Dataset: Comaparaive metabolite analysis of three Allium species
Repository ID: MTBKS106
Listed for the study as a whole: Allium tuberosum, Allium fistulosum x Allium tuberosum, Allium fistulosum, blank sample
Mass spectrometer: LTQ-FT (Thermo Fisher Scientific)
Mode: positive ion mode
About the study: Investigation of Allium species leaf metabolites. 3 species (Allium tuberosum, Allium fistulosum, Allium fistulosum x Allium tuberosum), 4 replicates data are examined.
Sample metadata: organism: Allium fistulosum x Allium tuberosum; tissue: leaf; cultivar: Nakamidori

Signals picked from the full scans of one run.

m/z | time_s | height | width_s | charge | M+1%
660.395 | 2290 | 5.3e4 | 42 | 1 | 43
469.354 | 2290 | 4.5e4 | 51 | 1 | 42
551.425 | 2290 | 3.7e4 | 183 | - | -
519.139 | 2290 | 1.6e4 | 13 | - | -
792.526 | 2291 | 2.1e4 | 50 | - | -
962.295 | 2293 | 6.1e4 | 69 | - | -
625.372 | 2293 | 1.7e4 | 28 | - | -
556.173 | 2293 | 1.6e4 | 59 | - | -
625.275 | 2297 | 1.4e4 | 36 | - | -
236.184 | 2299 | 6.6e4 | 44 | - | -
380.037 | 2299 | 2.2e4 | 21 | - | -
626.362 | 2301 | 4.9e4 | 36 | - | -
743.294 | 2301 | 1.9e4 | 30 | - | -
389.105 | 2301 | 1.4e4 | 17 | - | -
315.096 | 2303 | 6.1e4 | 20 | - | -
376.032 | 2303 | 3.4e4 | 58 | - | -
810.374 | 2305 | 3.3e4 | 19 | 1 | 38
359.749 | 2305 | 1.9e4 | 9 | - | -
810.378 | 2306 | 3.9e4 | 41 | 1 | 32
207.525 | 2306 | 2.6e4 | 7 | - | -
609.240 | 2306 | 1.6e4 | 64 | - | -
612.291 | 2306 | 1.5e4 | 14 | - | -
810.903 | 2308 | 7.3e4 | 17 | - | -
465.127 | 2308 | 4.5e4 | 33 | - | -
377.995 | 2308 | 4.3e4 | 13 | - | -
278.070 | 2308 | 2.6e4 | 11 | - | -
389.121 | 2308 | 1.4e4 | 20 | - | -
315.089 | 2310 | 3.8e4 | 50 | - | -
845.318 | 2310 | 3.4e4 | 11 | - | -
591.187 | 2312 | 2.8e4 | 10 | - | -
253.086 | 2314 | 3.3e4 | 41 | - | -
357.014 | 2314 | 2.8e4 | 8 | - | -
810.537 | 2314 | 2.0e4 | 40 | - | -
965.286 | 2314 | 2.0e4 | 12 | - | -
378.028 | 2315 | 1.9e4 | 23 | - | -
235.183 | 2317 | 4.7e4 | 7 | - | -
558.920 | 2317 | 2.3e4 | 42 | - | -
811.386 | 2317 | 2.2e4 | 17 | - | -
463.137 | 2317 | 1.8e4 | 26 | - | -
235.174 | 2317 | 1.4e4 | 74 | - | -
376.042 | 2318 | 5.2e4 | 66 | - | -
811.437 | 2318 | 2.2e4 | 91 | - | -
599.429 | 2318 | 2.2e4 | 14 | - | -
609.240 | 2318 | 1.6e4 | 51 | - | -
224.012 | 2320 | 7.1e4 | 28 | - | -
961.794 | 2320 | 2.9e4 | 7 | - | -
818.413 | 2320 | 2.1e4 | 30 | - | -
612.167 | 2324 | 1.6e4 | 43 | - | -
378.039 | 2325 | 3.8e4 | 21 | 1 | 23
1120.729 | 2327 | 2.1e4 | 11 | - | -
630.191 | 2327 | 1.8e4 | 10 | - | -
637.358 | 2327 | 1.8e4 | 10 | - | -
612.290 | 2327 | 1.6e4 | 20 | - | -
625.276 | 2327 | 1.4e4 | 12 | - | -
344.316 | 2329 | 6.5e4 | 9 | - | -
359.751 | 2331 | 2.0e4 | 27 | - | -
269.813 | 2331 | 1.4e4 | 15 | - | -
578.311 | 2332 | 2.8e4 | 45 | - | -
775.536 | 2332 | 2.1e4 | 104 | - | -
1495.725 | 2332 | 1.7e4 | 13 | - | -
389.106 | 2332 | 1.5e4 | 11 | - | -
224.012 | 2334 | 6.9e4 | 29 | - | -
315.089 | 2334 | 3.6e4 | 30 | - | -
253.086 | 2334 | 2.9e4 | 56 | - | -
1133.744 | 2334 | 2.3e4 | 27 | - | -
540.601 | 2334 | 1.5e4 | 6 | - | -
610.305 | 2336 | 1.8e4 | 173 | - | -
563.056 | 2336 | 1.6e4 | 25 | - | -
488.446 | 2342 | 1.5e4 | 15 | - | -
541.282 | 2344 | 3.5e4 | 32 | - | -
378.029 | 2344 | 2.0e4 | 30 | - | -
380.037 | 2344 | 1.9e4 | 17 | - | -
540.939 | 2344 | 1.7e4 | 35 | - | -
390.112 | 2346 | 8.9e4 | 168 | - | -
376.032 | 2346 | 3.0e4 | 17 | - | -
142.098 | 2346 | 2.8e4 | 49 | - | -
478.306 | 2346 | 1.7e4 | 10 | - | -
389.105 | 2347 | 1.9e4 | 19 | - | -
479.303 | 2347 | 1.6e4 | 8 | - | -
307.636 | 2349 | 2.7e4 | 7 | - | -
540.605 | 2349 | 2.4e4 | 24 | - | -
539.624 | 2349 | 1.9e4 | 10 | - | -
613.483 | 2349 | 1.6e4 | 88 | - | -
702.214 | 2349 | 1.4e4 | 80 | - | -
625.276 | 2350 | 1.6e4 | 24 | - | -
266.233 | 2354 | 2.5e4 | 149 | - | -
521.352 | 2359 | 2.1e4 | 12 | - | -
280.248 | 2359 | 1.6e4 | 30 | - | -
391.285 | 2359 | 1.4e4 | 20 | - | -
224.012 | 2361 | 6.8e4 | 14 | - | -
610.294 | 2361 | 3.5e4 | 19 | - | -
1124.683 | 2361 | 3.2e4 | 62 | - | -
287.633 | 2361 | 3.1e4 | 10 | - | -
811.374 | 2361 | 2.0e4 | 36 | - | -
556.173 | 2361 | 2.0e4 | 19 | - | -
522.283 | 2361 | 2.0e4 | 19 | - | -
609.311 | 2363 | 2.4e4 | 90 | - | -
419.191 | 2363 | 2.0e4 | 10 | - | -
338.109 | 2363 | 1.8e4 | 58 | - | -
378.039 | 2364 | 3.8e4 | 27 | - | -
